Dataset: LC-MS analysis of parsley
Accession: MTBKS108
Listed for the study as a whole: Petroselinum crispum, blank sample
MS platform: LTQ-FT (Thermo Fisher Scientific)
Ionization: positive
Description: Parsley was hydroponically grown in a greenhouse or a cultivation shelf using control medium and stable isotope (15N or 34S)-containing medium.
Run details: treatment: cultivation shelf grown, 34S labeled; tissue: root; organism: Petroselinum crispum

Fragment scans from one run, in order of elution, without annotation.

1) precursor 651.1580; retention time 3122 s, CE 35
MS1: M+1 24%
'271.108' '999'; '272.106' '191'; '313.172' '11'; '403.183' '23'; '433.173' '40'; '434.177' '12'; '475.166' '29'; '476.300' '11'; '501.239' '11'; '519.158' '661'; '520.126' '214'; '565.187' '59'; '566.247' '15'; '633.162' '16'

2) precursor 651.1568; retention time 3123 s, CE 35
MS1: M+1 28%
'271.123' '999'; '403.171' '22'; '433.208' '57'; '475.225' '32'; '501.170' '15'; '519.161' '659'; '565.174' '64'; '633.381' '12'

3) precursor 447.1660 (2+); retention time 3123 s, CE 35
'130.013' '11'; '181.085' '15'; '283.635' '11'; '301.314' '10'; '308.484' '20'; '309.304' '40'; '310.082' '110'; '322.252' '23'; '330.385' '17'; '331.179' '53'; '363.969' '10'; '364.721' '110'; '365.393' '12'; '372.878' '248'; '373.713' '999'; '374.366' '47'; '381.977' '112'; '382.721' '178'; '383.373' '13'; '400.828' '25'; '409.599' '103'; '415.845' '10'; '428.351' '11'; '429.575' '41'; '437.582' '336'; '438.295' '769'; '566.354' '105'; '568.310' '18'; '584.080' '15'; '599.284' '13'

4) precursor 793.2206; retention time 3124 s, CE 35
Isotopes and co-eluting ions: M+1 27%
'271.125' '785'; '313.186' '14'; '433.146' '89'; '475.225' '33'; '501.196' '18'; '519.177' '999'; '527.293' '14'; '545.313' '47'; '707.278' '22'; '724.302' '10'; '774.285' '41'; '775.393' '36'

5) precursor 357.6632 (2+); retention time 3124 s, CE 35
'129.914' '275'; '141.946' '18'; '159.017' '100'; '219.274' '28'; '220.168' '195'; '233.221' '15'; '241.669' '89'; '283.706' '35'; '284.355' '184'; '293.038' '999'; '293.868' '43'; '311.325' '51'; '319.207' '51'; '320.166' '346'; '320.806' '28'; '326.240' '80'; '334.756' '21'; '339.274' '50'; '340.270' '19'; '348.094' '86'; '349.152' '667'; '349.838' '36'; '407.315' '22'; '422.302' '37'; '424.070' '17'; '427.291' '72'; '439.176' '164'; '465.413' '26'; '482.356' '26'; '556.267' '130'; '566.563' '27'; '567.521' '101'; '568.413' '129'; '583.580' '23'; '584.912' '40'; '585.529' '46'

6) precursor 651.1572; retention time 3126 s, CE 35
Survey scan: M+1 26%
'271.075' '999'; '313.157' '11'; '403.274' '24'; '433.190' '50'; '475.218' '34'; '501.161' '15'; '519.155' '664'; '565.163' '60'; '633.194' '15'

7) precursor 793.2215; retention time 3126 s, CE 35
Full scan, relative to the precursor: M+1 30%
'271.084' '758'; '313.263' '14'; '433.189' '89'; '475.193' '33'; '501.245' '19'; '519.149' '999'; '527.330' '12'; '545.335' '55'; '707.215' '23'; '774.257' '29'; '775.276' '25'

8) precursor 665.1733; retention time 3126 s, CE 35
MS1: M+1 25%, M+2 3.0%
'271.173' '999'; '313.180' '14'; '403.213' '21'; '433.224' '23'; '515.156' '24'; '533.242' '646'; '565.132' '24'; '633.297' '13'; '647.223' '19'

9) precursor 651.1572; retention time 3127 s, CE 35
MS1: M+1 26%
'271.109' '999'; '272.102' '262'; '313.148' '10'; '403.212' '28'; '433.127' '49'; '434.115' '20'; '475.144' '29'; '476.216' '21'; '519.160' '632'; '520.143' '312'; '565.122' '67'; '566.184' '23'; '633.232' '19'; '634.260' '12'

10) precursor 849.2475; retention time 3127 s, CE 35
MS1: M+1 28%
'271.109' '399'; '433.097' '71'; '469.312' '12'; '475.179' '37'; '519.235' '999'; '520.096' '13'; '539.429' '11'; '547.184' '19'; '565.288' '125'; '583.308' '86'; '601.289' '14'; '719.323' '22'; '787.222' '213'; '795.172' '12'; '813.286' '63'; '831.092' '646'

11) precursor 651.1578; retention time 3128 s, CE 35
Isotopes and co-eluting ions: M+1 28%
'271.059' '999'; '403.133' '16'; '433.210' '50'; '475.251' '33'; '501.249' '16'; '519.146' '655'; '565.219' '46'; '633.288' '10'

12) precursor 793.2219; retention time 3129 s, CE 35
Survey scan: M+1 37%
'271.117' '775'; '313.151' '10'; '433.109' '109'; '475.196' '34'; '501.259' '15'; '505.311' '12'; '519.148' '999'; '527.220' '12'; '545.310' '63'; '707.260' '28'; '774.280' '30'; '775.169' '26'

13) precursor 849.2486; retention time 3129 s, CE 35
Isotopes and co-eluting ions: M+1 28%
'271.096' '440'; '367.271' '17'; '433.149' '63'; '475.140' '15'; '501.140' '10'; '519.168' '999'; '520.215' '15'; '547.165' '17'; '565.347' '89'; '583.308' '84'; '601.247' '16'; '763.074' '11'; '787.284' '213'; '795.381' '21'; '812.425' '31'; '813.287' '72'; '831.129' '678'; '831.768' '12'

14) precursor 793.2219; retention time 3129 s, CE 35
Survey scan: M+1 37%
'271.075' '668'; '272.172' '38'; '433.124' '90'; '475.158' '31'; '501.170' '16'; '519.183' '999'; '520.171' '94'; '527.313' '11'; '545.299' '53'; '707.239' '26'; '775.218' '27'

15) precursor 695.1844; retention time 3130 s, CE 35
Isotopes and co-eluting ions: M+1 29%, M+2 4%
'271.179' '11'; '299.059' '66'; '300.062' '21'; '315.132' '999'; '447.305' '32'; '477.096' '29'; '519.104' '29'; '545.187' '11'; '563.126' '554'; '609.226' '51'; '651.134' '16'; '677.235' '19'

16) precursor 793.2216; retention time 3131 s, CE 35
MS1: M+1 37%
'271.117' '671'; '272.119' '36'; '433.107' '82'; '475.167' '30'; '501.197' '16'; '519.168' '999'; '520.266' '86'; '545.209' '60'; '707.154' '29'; '775.285' '20'

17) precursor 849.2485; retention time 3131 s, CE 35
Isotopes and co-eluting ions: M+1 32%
'271.074' '461'; '433.111' '78'; '475.227' '19'; '519.131' '999'; '520.117' '14'; '539.222' '12'; '547.207' '23'; '561.207' '10'; '565.238' '95'; '583.262' '116'; '601.438' '24'; '701.225' '10'; '718.677' '11'; '719.293' '21'; '720.433' '10'; '762.141' '11'; '786.592' '15'; '787.260' '240'; '813.179' '66'; '830.456' '105'; '831.159' '574'

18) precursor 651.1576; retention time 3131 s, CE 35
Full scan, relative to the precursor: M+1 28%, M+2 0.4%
'271.088' '999'; '272.091' '184'; '403.180' '28'; '433.044' '55'; '434.077' '17'; '475.244' '37'; '476.239' '13'; '501.103' '12'; '519.171' '677'; '520.141' '180'; '565.103' '55'; '566.109' '12'

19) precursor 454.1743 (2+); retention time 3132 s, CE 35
'241.253' '12'; '291.003' '18'; '302.309' '22'; '308.365' '23'; '310.063' '135'; '322.481' '15'; '335.432' '16'; '337.253' '12'; '338.171' '64'; '351.257' '13'; '364.704' '51'; '367.291' '15'; '371.016' '16'; '373.626' '264'; '380.615' '517'; '381.285' '22'; '386.819' '22'; '389.059' '239'; '389.797' '616'; '391.839' '16'; '399.875' '12'; '400.637' '30'; '416.651' '380'; '429.170' '47'; '435.345' '25'; '436.361' '126'; '438.146' '999'; '445.182' '88'; '469.256' '45'; '550.347' '13'; '566.351' '15'; '568.203' '17'; '581.262' '14'; '598.370' '48'; '600.115' '15'; '760.367' '16'

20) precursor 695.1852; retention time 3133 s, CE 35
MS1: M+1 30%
'271.149' '13'; '299.089' '76'; '300.173' '20'; '315.135' '999'; '357.206' '11'; '447.266' '40'; '477.224' '25'; '519.233' '20'; '563.124' '556'; '609.156' '38'; '676.427' '10'

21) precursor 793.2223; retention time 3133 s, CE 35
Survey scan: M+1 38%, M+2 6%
'271.115' '672'; '272.201' '35'; '313.210' '10'; '433.153' '80'; '475.160' '33'; '501.211' '13'; '519.164' '999'; '520.197' '80'; '545.254' '45'; '707.214' '35'; '775.222' '26'

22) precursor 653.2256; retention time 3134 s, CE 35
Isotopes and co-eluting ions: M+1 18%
'271.075' '999'; '272.140' '888'; '273.151' '203'; '283.152' '15'; '295.180' '17'; '311.141' '47'; '313.016' '30'; '323.244' '67'; '325.298' '30'; '341.204' '19'; '380.278' '43'; '401.202' '16'; '403.446' '15'; '433.046' '27'; '434.254' '49'; '476.159' '32'; '477.370' '22'; '502.185' '29'; '519.147' '221'; '520.135' '820'; '521.220' '422'; '547.406' '12'; '566.006' '89'; '567.172' '50'; '580.137' '18'; '587.654' '19'; '592.426' '28'; '599.271' '22'; '605.213' '25'; '608.136' '17'; '609.346' '27'; '621.836' '25'; '623.163' '42'; '629.557' '21'; '634.186' '51'; '635.397' '66'

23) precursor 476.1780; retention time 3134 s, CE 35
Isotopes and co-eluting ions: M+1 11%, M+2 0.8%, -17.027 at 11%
'169.964' '132'; '178.896' '42'; '186.975' '50'; '193.177' '38'; '206.008' '54'; '211.128' '542'; '221.161' '66'; '230.093' '38'; '250.045' '34'; '271.166' '83'; '272.146' '117'; '293.269' '38'; '306.221' '46'; '307.306' '67'; '319.117' '79'; '325.368' '54'; '337.160' '129'; '343.240' '30'; '351.702' '66'; '359.789' '116'; '364.132' '38'; '381.867' '46'; '395.950' '120'; '402.227' '999'; '403.211' '83'; '411.379' '449'; '414.251' '91'; '431.389' '84'; '438.226' '219'; '442.909' '42'; '445.166' '34'; '449.185' '58'; '454.781' '42'; '458.287' '170'; '459.231' '145'; '467.039' '113'

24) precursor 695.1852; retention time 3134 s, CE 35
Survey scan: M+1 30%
'271.135' '10'; '299.125' '66'; '300.189' '25'; '315.148' '999'; '316.237' '107'; '447.211' '40'; '477.180' '18'; '519.273' '16'; '563.090' '552'; '564.193' '91'; '609.124' '34'; '651.240' '10'; '677.181' '12'

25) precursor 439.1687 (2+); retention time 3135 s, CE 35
'130.023' '18'; '164.085' '14'; '179.059' '12'; '181.052' '15'; '259.147' '32'; '284.763' '14'; '300.910' '53'; '301.674' '152'; '310.082' '118'; '314.690' '10'; '322.276' '25'; '323.189' '111'; '328.209' '15'; '364.888' '253'; '365.723' '999'; '373.814' '215'; '374.680' '611'; '392.763' '14'; '400.928' '61'; '401.712' '130'; '407.598' '17'; '421.314' '17'; '429.466' '187'; '430.291' '120'; '566.221' '25'; '567.443' '17'; '568.241' '49'; '570.364' '17'; '586.275' '13'; '601.314' '28'; '602.203' '17'; '619.399' '12'; '746.285' '11'

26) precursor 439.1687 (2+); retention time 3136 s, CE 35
'130.060' '13'; '180.970' '12'; '259.287' '21'; '301.619' '125'; '302.232' '28'; '310.118' '71'; '314.703' '15'; '323.173' '88'; '323.858' '14'; '328.349' '12'; '365.843' '999'; '366.828' '18'; '374.751' '660'; '401.793' '135'; '407.639' '14'; '421.299' '15'; '430.303' '155'; '568.086' '39'; '570.252' '13'; '601.284' '15'; '602.289' '15'

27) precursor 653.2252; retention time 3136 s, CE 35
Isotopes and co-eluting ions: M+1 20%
'271.094' '999'; '272.117' '868'; '273.173' '306'; '291.149' '23'; '295.106' '28'; '311.133' '55'; '313.160' '65'; '323.265' '116'; '325.100' '19'; '346.314' '16'; '373.332' '15'; '380.253' '49'; '404.342' '19'; '433.097' '27'; '434.224' '38'; '435.209' '26'; '437.158' '19'; '457.279' '16'; '477.157' '16'; '519.196' '202'; '520.209' '748'; '521.247' '468'; '565.234' '24'; '566.192' '81'; '567.224' '52'; '575.336' '13'; '578.999' '14'; '587.203' '16'; '588.502' '19'; '605.242' '36'; '609.505' '42'; '617.307' '25'; '623.198' '44'; '634.427' '36'; '635.365' '50'; '636.525' '14'

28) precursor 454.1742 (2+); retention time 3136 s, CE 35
'234.973' '17'; '288.339' '14'; '299.069' '15'; '302.599' '15'; '308.035' '37'; '310.139' '138'; '323.678' '15'; '325.030' '19'; '338.168' '28'; '364.826' '81'; '365.534' '17'; '367.183' '17'; '372.647' '28'; '373.704' '220'; '380.639' '571'; '389.667' '999'; '390.368' '59'; '391.634' '51'; '400.929' '25'; '408.188' '27'; '409.232' '20'; '410.231' '45'; '416.096' '37'; '416.838' '175'; '422.744' '24'; '436.393' '166'; '438.130' '937'; '444.682' '24'; '445.584' '77'; '447.866' '19'; '469.377' '51'; '563.235' '17'; '566.313' '59'; '576.111' '14'; '598.329' '43'; '599.354' '41'

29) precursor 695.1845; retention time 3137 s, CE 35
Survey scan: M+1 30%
'299.144' '62'; '300.161' '25'; '315.140' '999'; '316.227' '82'; '447.177' '45'; '477.228' '13'; '516.455' '10'; '519.142' '12'; '563.121' '526'; '564.168' '69'; '609.116' '26'; '677.279' '13'

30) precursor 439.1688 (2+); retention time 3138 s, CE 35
'129.988' '18'; '180.989' '18'; '259.227' '28'; '284.682' '12'; '301.559' '189'; '310.051' '113'; '314.536' '17'; '322.313' '18'; '323.203' '103'; '328.298' '21'; '337.104' '10'; '356.461' '11'; '364.965' '216'; '365.774' '999'; '366.936' '10'; '374.532' '723'; '375.170' '11'; '392.647' '11'; '400.989' '53'; '401.721' '131'; '407.627' '14'; '421.292' '18'; '429.486' '139'; '430.351' '135'; '566.312' '15'; '567.431' '14'; '568.330' '53'; '570.396' '17'; '601.360' '21'; '602.293' '13'; '619.418' '12'

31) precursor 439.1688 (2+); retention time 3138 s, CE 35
'129.996' '11'; '179.047' '11'; '181.068' '11'; '259.153' '23'; '301.588' '133'; '302.234' '20'; '310.141' '86'; '323.254' '103'; '328.215' '11'; '337.379' '13'; '365.814' '999'; '366.912' '12'; '374.767' '658'; '392.683' '11'; '401.822' '125'; '407.704' '17'; '421.307' '13'; '422.209' '11'; '430.269' '190'; '567.514' '11'; '568.290' '34'; '570.347' '13'; '601.296' '18'; '602.228' '16'

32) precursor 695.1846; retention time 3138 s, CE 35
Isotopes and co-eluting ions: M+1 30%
'271.009' '11'; '299.088' '69'; '300.184' '25'; '315.138' '999'; '316.209' '76'; '447.188' '43'; '448.224' '10'; '477.021' '12'; '519.184' '14'; '563.103' '515'; '564.200' '81'; '609.097' '19'; '677.206' '12'

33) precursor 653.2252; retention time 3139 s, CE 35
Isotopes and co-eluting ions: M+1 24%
'271.087' '999'; '272.086' '812'; '273.128' '223'; '295.144' '45'; '311.165' '19'; '313.115' '36'; '323.224' '107'; '325.216' '38'; '344.165' '15'; '353.139' '15'; '369.273' '14'; '377.105' '25'; '380.276' '58'; '403.056' '27'; '404.387' '38'; '433.352' '17'; '434.208' '33'; '435.092' '31'; '473.418' '81'; '476.271' '33'; '477.268' '32'; '502.033' '15'; '519.092' '157'; '520.137' '705'; '521.174' '371'; '549.399' '19'; '553.301' '16'; '566.125' '65'; '567.349' '31'; '587.159' '17'; '592.387' '13'; '608.043' '13'; '617.085' '24'; '623.286' '31'; '634.408' '50'; '635.396' '88'

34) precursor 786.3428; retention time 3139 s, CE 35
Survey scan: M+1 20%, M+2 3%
'657.350' '21'; '753.475' '192'; '754.281' '999'; '767.325' '12'; '768.394' '16'

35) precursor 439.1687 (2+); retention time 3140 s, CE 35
'130.062' '21'; '164.012' '15'; '179.006' '19'; '181.044' '21'; '259.144' '32'; '284.806' '14'; '300.635' '31'; '301.598' '200'; '309.519' '15'; '310.191' '118'; '314.649' '15'; '322.229' '37'; '323.205' '114'; '328.304' '13'; '337.155' '12'; '364.882' '341'; '365.716' '999'; '366.372' '34'; '373.817' '250'; '374.717' '622'; '400.916' '98'; '401.718' '153'; '407.734' '15'; '420.434' '13'; '421.308' '24'; '429.448' '268'; '430.381' '112'; '566.227' '45'; '567.391' '25'; '568.257' '69'; '570.338' '21'; '586.144' '13'; '601.351' '22'; '602.310' '19'; '619.212' '13'; '746.272' '13'

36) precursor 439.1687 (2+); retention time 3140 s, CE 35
'259.262' '20'; '284.833' '11'; '301.638' '135'; '302.267' '26'; '310.151' '67'; '311.232' '11'; '314.592' '11'; '323.172' '82'; '323.851' '21'; '337.324' '11'; '365.816' '999'; '366.953' '11'; '374.750' '640'; '392.716' '12'; '401.630' '118'; '402.250' '25'; '407.891' '15'; '421.280' '18'; '430.175' '165'; '431.026' '24'; '568.266' '37'; '570.293' '14'; '586.351' '11'; '601.287' '17'; '602.303' '13'

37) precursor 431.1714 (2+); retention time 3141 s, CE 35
'130.020' '45'; '144.937' '91'; '164.007' '71'; '179.009' '47'; '180.958' '250'; '256.182' '58'; '274.222' '46'; '276.630' '122'; '279.250' '71'; '292.190' '51'; '293.732' '66'; '308.116' '56'; '310.124' '383'; '315.195' '36'; '329.263' '48'; '356.886' '89'; '357.727' '243'; '365.877' '426'; '366.707' '999'; '392.782' '47'; '393.709' '106'; '399.629' '49'; '413.319' '37'; '421.395' '141'; '422.235' '250'; '423.066' '39'; '459.265' '40'; '550.333' '60'; '552.249' '857'; '553.379' '37'; '585.475' '38'; '586.332' '32'; '587.495' '28'; '588.361' '155'; '603.265' '45'; '732.344' '40'

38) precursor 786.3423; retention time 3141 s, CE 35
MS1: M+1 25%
'607.410' '11'; '624.414' '13'; '625.365' '14'; '638.345' '11'; '639.396' '11'; '657.403' '26'; '741.585' '12'; '753.360' '161'; '754.298' '999'; '767.501' '17'; '768.439' '17'

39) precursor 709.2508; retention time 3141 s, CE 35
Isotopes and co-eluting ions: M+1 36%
'207.145' '217'; '236.971' '31'; '243.873' '29'; '275.337' '42'; '291.186' '33'; '300.050' '31'; '322.173' '98'; '323.375' '176'; '324.302' '38'; '324.997' '34'; '351.230' '44'; '369.207' '36'; '430.278' '56'; '433.468' '29'; '529.248' '133'; '530.581' '34'; '539.281' '44'; '547.410' '58'; '548.515' '50'; '562.422' '33'; '563.455' '95'; '564.399' '85'; '581.274' '79'; '622.551' '35'; '628.299' '62'; '647.574' '119'; '663.729' '81'; '665.419' '98'; '668.915' '32'; '673.362' '75'; '678.928' '77'; '679.558' '97'; '691.415' '999'; '692.439' '677'; '693.590' '73'; '699.114' '130'

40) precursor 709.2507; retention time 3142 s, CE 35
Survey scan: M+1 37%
'207.184' '77'; '218.996' '21'; '247.023' '20'; '261.094' '18'; '271.043' '21'; '273.141' '32'; '281.075' '21'; '290.339' '29'; '307.231' '24'; '310.243' '76'; '322.235' '347'; '323.016' '63'; '340.210' '81'; '341.134' '41'; '369.189' '80'; '398.124' '21'; '407.327' '22'; '425.395' '19'; '439.886' '25'; '510.512' '22'; '545.543' '36'; '547.176' '72'; '557.473' '23'; '558.689' '18'; '615.240' '19'; '627.491' '20'; '628.600' '40'; '643.477' '34'; '647.503' '128'; '659.901' '20'; '664.247' '73'; '665.158' '33'; '673.330' '35'; '678.823' '108'; '690.191' '211'; '691.471' '999'
